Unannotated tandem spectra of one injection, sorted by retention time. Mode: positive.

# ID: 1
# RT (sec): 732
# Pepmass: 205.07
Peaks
(149.0254,10000)
(57.0715,1694)
(121.0304,1109)
(65.0401,1031)
(93.0354,282)
(187.1147,267)
(93.0719,255)
(89.9739,222)
(121.0406,215)
(75.0282,196)
(52.9281,195)
(62.9723,177)

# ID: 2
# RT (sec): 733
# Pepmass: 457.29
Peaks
(75.0277,10000)
(158.9646,5796)
(140.9539,2861)
(174.9601,2686)
(160.9636,2207)
(368.1459,2146)
(159.9658,1193)
(176.9590,897)
(141.9557,891)
(324.1544,848)
(93.0384,848)
(70.0667,843)
(117.0741,734)
(369.1448,665)
(204.0540,595)
(330.2168,562)
(386.2269,555)
(109.9559,534)

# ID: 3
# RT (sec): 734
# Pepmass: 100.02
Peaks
(55.0558,10000)
(83.0872,9408)
(83.0509,5904)
(81.0716,5673)
(58.0667,2585)
(59.0508,2283)
(71.0508,1596)
(79.0559,1350)
(53.0399,988)
(82.0746,404)
(58.0302,279)
(56.9663,275)
(69.0350,271)
(56.0511,255)
(72.8768,184)
(78.1045,165)

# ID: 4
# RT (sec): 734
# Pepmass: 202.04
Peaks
(75.0278,10000)
(108.0462,5627)
(56.9664,4587)
(93.0383,2088)
(175.0346,1849)
(148.9966,1584)
(80.0511,1416)
(130.9854,972)
(115.0410,594)
(157.0518,562)
(57.0714,544)
(76.0273,380)
(81.0715,379)
(114.9500,334)
(67.0556,303)
(156.0838,291)
(68.9987,275)
(129.0196,275)

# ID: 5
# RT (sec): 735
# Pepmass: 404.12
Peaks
(149.0470,10000)
(151.0264,5786)
(361.2434,4553)
(150.0468,3516)
(360.2425,2430)
(151.0435,2283)
(152.0267,1455)
(167.0575,1306)
(75.0278,1271)
(153.0235,618)
(362.2406,582)
(169.0372,565)
(168.0578,444)
(170.0364,396)
(316.2065,368)
(131.0340,302)
(242.1197,282)
(98.0119,244)

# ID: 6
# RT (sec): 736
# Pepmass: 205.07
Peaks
(149.0251,10000)
(57.0713,1617)
(121.0302,1315)
(65.0401,511)
(150.0287,347)
(93.0350,265)

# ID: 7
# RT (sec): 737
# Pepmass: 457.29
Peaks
(75.0277,10000)
(158.9644,5220)
(160.9638,2251)
(174.9601,1896)
(140.9541,1877)
(159.9662,888)
(176.9587,787)
(142.9524,783)
(368.1425,781)
(324.1534,702)
(70.0668,676)
(93.0381,676)
(153.0045,496)
(156.9693,486)
(50.0652,486)
(74.0979,485)
(117.0748,462)
(59.0580,406)

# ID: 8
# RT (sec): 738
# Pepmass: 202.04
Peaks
(75.0279,10000)
(108.0464,7263)
(56.9664,4713)
(93.0383,2479)
(175.0350,2077)
(80.0512,2057)
(148.9964,700)
(115.0408,621)
(133.0521,569)
(57.0714,539)
(157.0522,539)
(109.0500,522)
(55.0557,517)
(130.9854,420)
(68.9986,392)
(131.0630,387)
(186.2397,336)
(95.0873,308)

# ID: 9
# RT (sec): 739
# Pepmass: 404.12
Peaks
(149.0468,10000)
(151.0263,4683)
(150.0467,2964)
(361.2431,2734)
(360.2413,2382)
(151.0440,1733)
(167.0577,1523)
(152.0257,1433)
(362.2403,1197)
(169.0369,1041)
(153.0228,811)
(75.0278,585)
(168.0578,374)
(170.0370,303)
(169.0541,245)
(59.0620,197)
(73.0485,128)
(166.0735,126)

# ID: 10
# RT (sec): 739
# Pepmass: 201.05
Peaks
(108.0462,10000)
(75.0278,8465)
(56.9665,2559)
(80.0512,1813)
(57.0713,1332)
(93.0381,1259)
(69.0715,1192)
(175.0348,1087)
(81.0717,696)
(88.0773,658)
(67.0558,654)
(55.0556,617)
(137.9665,506)
(109.1035,471)
(130.9851,456)
(95.0872,424)
(70.0747,408)
(168.1054,407)

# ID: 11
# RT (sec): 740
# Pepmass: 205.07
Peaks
(149.0253,10000)
(57.0715,1962)
(150.0289,1037)
(121.0307,946)
(113.8754,384)
(64.9468,215)

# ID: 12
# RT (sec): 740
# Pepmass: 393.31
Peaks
(75.0278,10000)
(93.0383,1648)
(94.0669,1016)
(150.0289,910)
(149.0258,718)
(108.0463,699)
(113.8736,697)
(151.0261,681)
(170.9998,650)
(130.9843,644)
(64.9396,608)
(78.0110,583)
(64.9271,508)

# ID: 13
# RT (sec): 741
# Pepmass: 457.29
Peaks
(75.0278,10000)
(158.9652,5635)
(174.9600,3420)
(159.9664,1366)
(140.9541,1332)
(93.0382,1317)
(370.1432,1080)
(368.1462,1008)
(160.9642,947)
(70.0669,938)
(415.2458,755)
(153.0064,747)
(142.9535,700)
(117.0750,690)
(232.2025,690)
(373.2166,650)
(110.0736,632)
(235.2656,623)

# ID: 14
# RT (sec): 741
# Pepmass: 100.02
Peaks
(55.0558,10000)
(83.0872,7725)
(81.0715,5420)
(83.0508,5029)
(58.0667,2449)
(59.0508,1633)
(79.0559,1611)
(71.0507,1135)
(53.0400,950)
(82.0749,899)
(58.0303,388)
(56.0510,355)
(64.9371,221)
(72.8781,200)
(57.0352,193)

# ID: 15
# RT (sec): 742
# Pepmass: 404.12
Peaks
(149.0468,10000)
(151.0262,5430)
(150.0468,3171)
(361.2425,2983)
(360.2411,2203)
(152.0254,1807)
(151.0431,1652)
(167.0578,1487)
(362.2408,1136)
(153.0226,1100)
(169.0372,755)
(75.0280,494)
(170.0365,225)
(168.0581,213)
(221.0828,188)
(73.0483,187)
(169.0555,177)
(113.8708,176)

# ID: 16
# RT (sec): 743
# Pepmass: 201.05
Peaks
(108.0462,10000)
(75.0277,5846)
(56.9664,2451)
(80.0511,1890)
(93.0383,1270)
(175.0348,715)
(57.0714,683)
(93.0592,622)
(88.0772,596)
(95.0873,573)
(148.9962,530)
(130.9850,428)
(102.0933,386)
(189.8794,337)
(67.0557,300)
(74.0620,281)
(69.0714,266)
(110.9921,261)

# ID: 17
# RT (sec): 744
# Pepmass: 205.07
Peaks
(149.0253,10000)
(57.0715,2117)
(121.0306,1219)
(168.0921,309)
(113.8733,285)
(65.0404,269)
(166.8376,266)
(145.1691,260)
(91.0559,258)
(64.9448,226)
(68.9919,212)

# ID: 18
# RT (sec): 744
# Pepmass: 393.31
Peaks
(75.0278,10000)
(93.0386,1510)
(149.0258,1126)
(149.0471,953)
(329.2712,880)
(94.0670,833)
(334.2750,686)
(77.0070,641)
(243.2050,635)
(56.9662,630)
(203.0918,604)
(150.0294,598)
(72.8800,591)
(105.9012,558)

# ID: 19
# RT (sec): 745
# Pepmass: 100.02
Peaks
(55.0558,10000)
(83.0872,8196)
(81.0716,5678)
(83.0509,5098)
(58.0668,2522)
(59.0508,1794)
(79.0558,1321)
(71.0506,1123)
(82.0749,811)
(53.0401,398)
(57.0350,349)
(58.0301,212)
(69.0349,212)
(64.9426,210)
(56.0511,200)
(65.8904,199)
(80.0589,171)

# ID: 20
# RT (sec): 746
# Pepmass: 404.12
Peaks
(149.0468,10000)
(151.0262,5181)
(361.2428,3865)
(150.0465,3638)
(360.2409,2842)
(151.0439,2028)
(152.0257,1609)
(362.2402,1536)
(153.0226,1223)
(167.0576,1080)
(169.0370,897)
(75.0278,701)
(168.0583,387)
(169.0542,348)
(170.0376,337)
(73.0485,249)
(59.0618,128)
(171.0330,120)

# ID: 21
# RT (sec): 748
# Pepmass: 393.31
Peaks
(75.0276,10000)
(93.0383,2534)
(149.0254,1409)
(149.0468,1132)
(113.8699,890)
(81.1151,782)
(270.2803,770)
(72.8782,732)
(94.0663,723)
(272.2389,699)
(95.0184,651)
(143.9105,596)

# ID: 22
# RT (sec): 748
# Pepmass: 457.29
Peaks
(75.0279,10000)
(158.9644,6377)
(415.2488,1763)
(140.9542,1682)
(160.9635,1598)
(153.0058,1366)
(204.0537,1343)
(174.9611,1283)
(368.1477,1205)
(176.9584,1075)
(370.1422,1051)
(159.9656,978)
(74.0980,947)
(70.0669,935)
(93.0384,933)
(113.8731,831)
(169.1466,763)
(267.2031,743)

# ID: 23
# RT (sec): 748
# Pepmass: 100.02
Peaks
(55.0558,10000)
(83.0873,7393)
(83.0508,4543)
(81.0716,4307)
(59.0508,2152)
(58.0666,1947)
(71.0508,1309)
(79.0558,1049)
(82.0747,662)
(58.0303,367)
(89.9730,310)
(53.0403,290)

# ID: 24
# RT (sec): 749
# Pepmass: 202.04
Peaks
(75.0277,10000)
(108.0461,8879)
(56.9663,4461)
(175.0347,4009)
(80.0510,2422)
(93.0382,1865)
(157.0520,952)
(57.0713,851)
(129.0201,851)
(148.9967,674)
(55.0556,616)
(115.0404,593)
(81.0717,568)
(109.0493,547)
(133.0507,544)
(149.8873,504)
(115.9945,496)
(195.8327,460)

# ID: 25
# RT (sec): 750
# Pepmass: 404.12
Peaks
(149.0466,10000)
(151.0258,6240)
(150.0468,3235)
(361.2425,3130)
(360.2404,2905)
(151.0428,1797)
(362.2423,1544)
(167.0576,1439)
(152.0270,1420)
(169.0367,1009)
(153.0228,459)
(133.0154,273)
(262.0801,267)
(362.1982,266)
(399.3722,266)
(73.0482,244)
(209.9682,235)
(75.0274,233)

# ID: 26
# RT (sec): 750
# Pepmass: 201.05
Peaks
(108.0461,10000)
(75.0277,6278)
(56.9663,2294)
(175.0344,1749)
(80.0509,1666)
(93.0383,1348)
(93.0590,775)
(57.0714,715)
(95.0873,584)
(67.0557,503)
(184.0782,502)
(168.1046,473)
(55.0556,465)
(71.0870,422)
(88.0773,404)
(69.0714,398)
(148.9961,391)
(115.8471,317)

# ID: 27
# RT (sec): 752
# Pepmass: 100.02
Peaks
(55.0558,10000)
(83.0872,7856)
(83.0509,4229)
(81.0715,4224)
(58.0665,2280)
(59.0506,1979)
(79.0558,1527)
(71.0507,663)
(82.0749,517)
(68.9529,364)
(78.9964,328)
(72.8798,322)

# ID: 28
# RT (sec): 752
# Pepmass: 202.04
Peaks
(108.0461,10000)
(75.0277,9170)
(175.0343,4230)
(56.9663,3640)
(93.0382,1873)
(80.0508,1796)
(55.0556,828)
(133.0510,796)
(148.9957,774)
(157.0519,742)
(57.0711,729)
(68.9985,586)
(109.0492,572)
(130.9847,549)
(137.9657,495)
(131.0615,467)
(81.0710,456)
(76.0270,443)

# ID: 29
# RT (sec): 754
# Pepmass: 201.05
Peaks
(108.0462,10000)
(75.0277,6064)
(56.9662,1930)
(80.0510,1813)
(175.0347,1019)
(93.0383,883)
(57.0714,818)
(81.0716,755)
(69.0714,635)
(148.9962,548)
(67.0560,519)
(156.0831,512)
(88.0772,476)
(156.8872,454)
(95.0874,428)
(89.9699,351)
(70.9671,342)

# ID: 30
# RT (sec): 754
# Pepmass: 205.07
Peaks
(149.0254,10000)
(57.0713,1560)
(121.0302,1060)
(205.0686,846)
(75.0277,786)
(65.0402,737)
(76.8888,481)

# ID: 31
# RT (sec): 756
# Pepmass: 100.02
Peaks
(55.0558,10000)
(83.0872,6768)
(83.0508,5283)
(81.0715,4910)
(58.0666,2195)
(59.0505,1758)
(79.0559,1591)
(82.0747,873)
(89.9705,369)
(88.0252,361)

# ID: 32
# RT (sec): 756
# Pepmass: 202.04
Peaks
(75.0277,10000)
(108.0460,7696)
(56.9662,4087)
(175.0348,3301)
(130.9863,1259)
(57.0713,982)
(93.0381,868)
(80.0511,821)
(115.0404,787)
(125.0980,687)
(55.0557,660)
(113.8668,623)
(160.1389,589)
(81.0715,582)
(115.9392,572)

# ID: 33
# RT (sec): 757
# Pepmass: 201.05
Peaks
(108.0461,10000)
(75.0277,5859)
(56.9662,2408)
(80.0510,1799)
(175.0338,1262)
(88.0773,709)
(57.0714,552)
(93.0382,508)
(93.0593,466)
(69.0713,461)
(89.9717,392)
(193.8998,387)
(55.0558,372)
(81.0716,367)
(95.0872,363)
(148.9965,358)
(70.0747,344)
(95.0439,321)

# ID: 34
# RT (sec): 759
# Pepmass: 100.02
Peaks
(55.0558,10000)
(83.0873,7725)
(81.0717,4299)
(83.0509,3730)
(58.0667,3171)
(59.0507,1676)
(79.0559,1233)
(71.0508,677)
(82.0750,556)
(53.0400,367)
(59.0325,311)
(75.0279,290)
(55.0192,290)
(60.0414,274)
(56.9666,266)
(64.0664,237)

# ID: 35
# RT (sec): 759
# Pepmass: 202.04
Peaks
(75.0277,10000)
(108.0459,7908)
(175.0349,3771)
(56.9662,3007)
(157.0514,1184)
(72.8793,950)
(93.0383,780)
(80.0509,669)
(62.0560,598)

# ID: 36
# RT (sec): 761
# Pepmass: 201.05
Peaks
(108.0461,10000)
(75.0277,7351)
(56.9663,2722)
(175.0352,1554)
(80.0511,1481)
(93.0386,1292)
(57.0714,1126)
(113.8770,810)
(69.0715,743)
(156.8313,741)
(130.9869,694)
(81.0716,656)
(59.0507,562)
(71.0266,560)

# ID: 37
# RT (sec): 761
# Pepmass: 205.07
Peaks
(149.0255,10000)
(87.0457,1366)
(57.0715,1318)
(72.8791,853)
(193.0316,691)
(121.0308,614)

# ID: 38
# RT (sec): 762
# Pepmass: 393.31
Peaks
(75.0278,10000)
(93.0382,1289)
(149.0467,1017)
(292.8295,804)
(76.0313,750)
(345.7968,739)
(127.9099,688)
(264.1555,674)

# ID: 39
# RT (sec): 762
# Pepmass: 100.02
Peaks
(55.0559,10000)
(83.0872,7178)
(81.0715,5400)
(83.0509,4348)
(58.0668,2737)
(59.0506,2268)
(79.0558,917)
(71.0507,897)
(53.0401,460)
(65.0152,457)
(82.0751,449)
(72.8783,367)
(72.9461,318)
(58.0301,306)

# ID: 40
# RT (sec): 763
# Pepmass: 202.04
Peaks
(108.0462,10000)
(75.0278,6726)
(175.0347,6281)
(56.9663,1930)
(115.0409,1677)
(109.0495,1220)
(80.0512,1046)
(138.8792,993)
(89.9762,981)
(68.9986,857)

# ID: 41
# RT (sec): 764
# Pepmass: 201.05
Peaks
(108.0462,10000)
(75.0278,6636)
(175.0347,2683)
(80.0509,1019)
(56.9663,987)
(57.0713,717)
(113.8706,699)
(95.0874,681)
(93.0588,677)
(89.9707,493)
(52.9813,390)

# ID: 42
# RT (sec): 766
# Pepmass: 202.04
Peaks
(75.0277,10000)
(108.0460,9470)
(175.0350,6724)
(157.0522,1742)
(56.9664,1588)
(198.8821,1228)
(89.9748,1167)
(80.0514,1146)
(113.8761,1069)
(72.8783,1053)
(72.9259,870)

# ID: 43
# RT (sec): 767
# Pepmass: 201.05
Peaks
(108.0460,10000)
(75.0277,7363)
(175.0350,3748)
(56.9662,2017)
(93.0384,1478)
(95.0872,1343)
(57.0714,939)
(81.0712,922)
(72.8813,920)
(67.0556,891)
(63.0377,662)

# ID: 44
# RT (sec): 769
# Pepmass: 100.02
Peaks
(55.0558,10000)
(83.0872,7661)
(81.0716,6914)
(83.0509,4414)
(58.0667,3074)
(79.0559,1991)
(59.0506,1232)
(53.0400,558)
(72.9380,548)
(71.0508,517)
(58.0303,449)
(56.0510,415)
(62.0166,379)

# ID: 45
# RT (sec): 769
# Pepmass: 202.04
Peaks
(108.0458,10000)
(75.0275,8143)
(175.0349,5955)
(56.9661,2686)
(80.0512,1708)
(72.8791,1342)
(113.8758,1305)
(89.9775,1225)
(72.8837,1208)
(109.1027,1171)
(119.0883,1083)
(50.0472,913)

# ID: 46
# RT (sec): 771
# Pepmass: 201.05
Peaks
(108.0462,10000)
(75.0278,5957)
(175.0351,2191)
(57.0714,1674)
(80.0513,1658)
(56.9664,1346)
(55.0556,1213)
(81.0716,1071)
(109.0494,892)
(137.8787,884)

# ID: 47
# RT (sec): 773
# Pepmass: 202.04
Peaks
(75.0276,10000)
(108.0462,9401)
(175.0347,8907)
(164.0452,2025)
(138.9039,1824)
(56.9663,1792)
(83.9126,1737)
(65.0274,1735)

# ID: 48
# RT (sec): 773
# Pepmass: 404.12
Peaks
(149.0467,10000)
(361.2428,3997)
(360.2403,3625)
(151.0257,3613)
(150.0463,2817)
(151.0429,1313)
(362.2419,1234)
(167.0581,1039)
(152.0274,878)
(169.0375,707)
(168.0573,247)
(153.0230,241)
(169.0539,176)
(286.2551,159)
(89.9742,156)
(139.0777,156)
(73.0483,147)
(104.9840,132)

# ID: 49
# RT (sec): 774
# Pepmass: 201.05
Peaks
(75.0277,10000)
(108.0462,9253)
(175.0353,8558)
(113.8753,2396)
(88.0774,1792)
(81.0717,1768)
(69.0717,1613)
(95.0877,1517)
(175.9353,1516)
(72.8792,1403)
(112.0128,1377)
(56.9664,1232)
(55.0556,1105)

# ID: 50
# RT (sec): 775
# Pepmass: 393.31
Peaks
(75.0277,10000)
(360.2438,1087)
(368.1882,894)
(149.0472,814)
(72.8789,693)
(93.0383,669)
(89.9754,645)
(57.0564,503)

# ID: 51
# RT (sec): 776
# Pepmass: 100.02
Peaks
(55.0558,10000)
(83.0872,7256)
(83.0510,5005)
(81.0713,4734)
(58.0665,3303)
(59.0506,1742)
(89.9732,967)
(53.0401,905)
(72.8778,798)
(65.0507,762)
(82.0750,668)

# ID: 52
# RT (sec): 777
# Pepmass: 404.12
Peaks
(149.0467,10000)
(151.0260,5083)
(361.2437,3130)
(360.2407,2781)
(150.0467,2563)
(152.0262,1638)
(151.0429,1359)
(167.0576,1100)
(362.2380,1041)
(153.0231,851)
(169.0372,775)
(168.0579,207)
(166.0715,182)
(73.0481,179)
(166.0230,156)
(133.9320,155)
(169.0529,154)
(113.8784,148)

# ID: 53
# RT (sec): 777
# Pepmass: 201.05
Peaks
(108.0461,10000)
(75.0275,6689)
(175.0339,1449)
(80.0512,1393)
(65.0392,1252)
(113.8761,1238)
(110.9455,1212)
(56.9663,1207)
(67.0556,1063)
(65.0354,1023)

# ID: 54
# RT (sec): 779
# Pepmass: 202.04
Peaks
(108.0463,10000)
(75.0276,9178)
(175.0346,4222)
(72.8797,2760)
(113.8753,2431)
(65.0048,2028)
(56.9664,1874)
(55.0557,1555)
(57.0717,1304)

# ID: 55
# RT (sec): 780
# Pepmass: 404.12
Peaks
(149.0466,10000)
(151.0260,5635)
(361.2427,3979)
(360.2401,3496)
(150.0464,2915)
(151.0428,1530)
(362.2424,1311)
(167.0573,1042)
(152.0263,1030)
(169.0369,829)
(153.0227,465)
(307.7518,254)
(113.8728,249)
(75.0276,225)
(89.9729,224)
(212.1861,222)
(163.9756,220)
(128.1077,206)

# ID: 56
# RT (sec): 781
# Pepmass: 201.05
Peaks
(75.0276,10000)
(108.0462,5118)
(175.0342,2597)
(56.9664,2481)
(157.9854,2443)
(113.8723,2428)
(67.0557,2144)
(89.9716,1814)

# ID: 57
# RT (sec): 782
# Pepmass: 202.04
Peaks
(75.0278,10000)
(175.0345,9514)
(108.0463,7279)
(89.9745,6440)
(112.0394,5273)
(113.8731,4810)
(56.9662,4465)
(147.8437,3946)
(55.0556,3300)

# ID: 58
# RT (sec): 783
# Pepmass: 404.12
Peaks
(149.0469,10000)
(151.0262,5703)
(150.0466,4102)
(361.2433,3298)
(151.0432,2295)
(152.0258,2260)
(360.2409,2218)
(167.0580,1146)
(362.2397,1124)
(153.0227,822)
(169.0363,634)
(168.0577,280)
(335.7557,229)
(73.0480,205)
(282.2516,198)
(348.0339,175)
(138.9116,156)
(169.0553,155)

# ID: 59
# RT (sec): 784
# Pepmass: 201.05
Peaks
(108.0461,10000)
(175.0344,9547)
(75.0278,9059)
(89.9759,5765)
(148.8361,4859)
(140.1605,4648)

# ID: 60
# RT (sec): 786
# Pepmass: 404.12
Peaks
(149.0468,10000)
(151.0260,4873)
(361.2431,3247)
(150.0462,2815)
(360.2415,2192)
(151.0433,1752)
(152.0255,1566)
(167.0573,1069)
(362.2425,970)
(153.0232,879)
(169.0368,699)
(168.0584,181)
(113.8704,147)
(177.8112,136)
(58.0872,113)

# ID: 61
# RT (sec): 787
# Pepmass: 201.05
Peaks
(108.0462,10000)
(175.0343,4661)
(89.9758,3306)
(75.0277,3047)
(163.8806,2971)
(163.0292,2878)
(105.9213,2729)

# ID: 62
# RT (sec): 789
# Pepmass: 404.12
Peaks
(149.0469,10000)
(151.0262,5405)
(361.2443,3997)
(150.0470,3872)
(360.2421,2791)
(151.0443,2163)
(362.2454,1727)
(153.0228,968)
(152.0266,711)
(167.0579,696)
(169.0358,575)
(197.2255,486)
(253.1581,437)
(113.8696,421)
(147.9766,411)
(112.9073,388)
(51.9775,385)
(72.8792,358)

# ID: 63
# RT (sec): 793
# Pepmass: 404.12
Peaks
(149.0468,10000)
(151.0260,5156)
(361.2433,3865)
(360.2400,3420)
(150.0466,2925)
(151.0434,1611)
(362.2422,1320)
(152.0263,1182)
(167.0576,1063)
(169.0373,557)
(153.0234,496)
(89.9754,326)
(72.8790,239)
(242.2803,217)

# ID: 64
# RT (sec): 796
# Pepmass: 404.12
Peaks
(149.0467,10000)
(151.0260,4573)
(360.2415,3313)
(361.2426,3281)
(150.0466,2832)
(152.0260,1471)
(362.2411,1432)
(151.0430,1420)
(167.0575,1109)
(169.0372,830)
(153.0224,760)
(75.0278,223)
(169.0527,196)
(73.0483,184)
(168.0574,154)
(133.0150,142)
(57.0715,120)
(355.3202,119)

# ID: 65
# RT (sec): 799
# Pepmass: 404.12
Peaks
(149.0469,10000)
(151.0262,5820)
(360.2416,3569)
(361.2445,3225)
(150.0466,2751)
(151.0438,1520)
(167.0579,1478)
(362.2424,1266)
(152.0265,1233)
(153.0235,537)
(169.0373,440)
(255.1929,294)
(72.8774,284)
(73.0491,274)
(138.9308,256)

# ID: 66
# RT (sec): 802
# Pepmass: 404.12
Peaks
(149.0469,10000)
(151.0264,4629)
(360.2407,4121)
(361.2427,3572)
(150.0467,3167)
(151.0439,1780)
(362.2394,1619)
(167.0578,542)
(152.0272,474)
(89.9735,406)
(205.7888,360)
(72.8796,355)
(153.0224,350)
(148.0056,320)
(216.8097,303)
(113.8705,298)
(105.0310,287)
(56.9761,233)

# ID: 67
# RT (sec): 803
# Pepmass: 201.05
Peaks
(89.9748,10000)
(108.0465,8867)
(175.0351,7812)
(113.8788,6416)
(154.9764,6392)

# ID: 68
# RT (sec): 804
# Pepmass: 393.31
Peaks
(75.0277,10000)
(149.0475,4199)
(93.0386,1270)
(209.0791,869)
(132.9929,812)
(113.8719,767)
(77.0246,748)
(72.8786,693)
(138.9384,649)
(72.9400,574)

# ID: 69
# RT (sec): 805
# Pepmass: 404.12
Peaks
(149.0467,10000)
(151.0259,4458)
(150.0465,3491)
(361.2422,3345)
(360.2406,2263)
(151.0430,2040)
(362.2405,1647)
(152.0264,1431)
(153.0234,1194)
(167.0585,1157)
(169.0369,471)
(168.0576,377)
(113.8741,273)
(89.9730,259)
(69.0588,181)
(94.8790,179)

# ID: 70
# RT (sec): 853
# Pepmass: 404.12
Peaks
(149.0469,10000)
(151.0261,5815)
(360.2419,3418)
(150.0464,3103)
(361.2457,2935)
(152.0264,1908)
(167.0576,1515)
(169.0370,1359)
(151.0443,1123)
(362.2402,554)
(153.0232,491)
(171.0340,374)
(89.9749,373)
(73.0484,316)
(133.0152,310)
(65.0569,286)
(63.9814,247)
(65.9492,224)

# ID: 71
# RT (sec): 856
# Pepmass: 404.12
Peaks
(149.0469,10000)
(151.0260,5430)
(150.0470,2903)
(360.2410,2896)
(152.0256,2224)
(361.2440,2148)
(151.0435,1794)
(167.0577,1147)
(153.0225,593)
(362.2403,475)
(113.8758,365)
(169.0376,335)
(170.0385,272)
(72.8801,231)
(120.8502,229)
(89.0901,222)
(121.1508,211)
(67.0965,201)

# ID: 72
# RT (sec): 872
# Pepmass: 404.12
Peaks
(149.0469,10000)
(151.0264,4846)
(361.2434,4597)
(360.2399,3433)
(150.0465,3066)
(151.0436,2277)
(362.2418,1792)
(152.0264,1564)
(167.0578,641)
(153.0232,626)
(169.0363,587)
(310.6736,320)
(168.0574,319)
(89.9746,303)
(75.0279,298)
(52.9671,197)

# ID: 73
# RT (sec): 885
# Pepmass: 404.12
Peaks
(149.0468,10000)
(151.0262,5820)
(361.2425,3269)
(150.0467,2815)
(360.2417,2642)
(152.0255,1470)
(167.0571,1447)
(151.0431,1342)
(362.2432,1077)
(169.0370,833)
(153.0224,639)
(168.0576,242)
(378.9040,227)
(66.0335,129)

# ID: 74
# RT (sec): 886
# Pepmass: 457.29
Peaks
(89.0436,10000)
(131.0906,8013)
(163.0625,7109)
(153.0054,5781)
(149.0468,5620)
(107.0539,4729)
(75.0278,3821)
(204.0539,2588)
(415.2480,2424)
(328.2701,1053)
(72.8800,918)
(455.5075,817)
(286.2206,817)
(59.0326,806)
(305.6831,714)
(89.9756,699)
(171.0151,678)
(72.9944,671)

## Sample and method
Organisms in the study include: Bacteria, Fungi
Instrument: Q Exactive Plus
Material: building material coupon swab
Setting: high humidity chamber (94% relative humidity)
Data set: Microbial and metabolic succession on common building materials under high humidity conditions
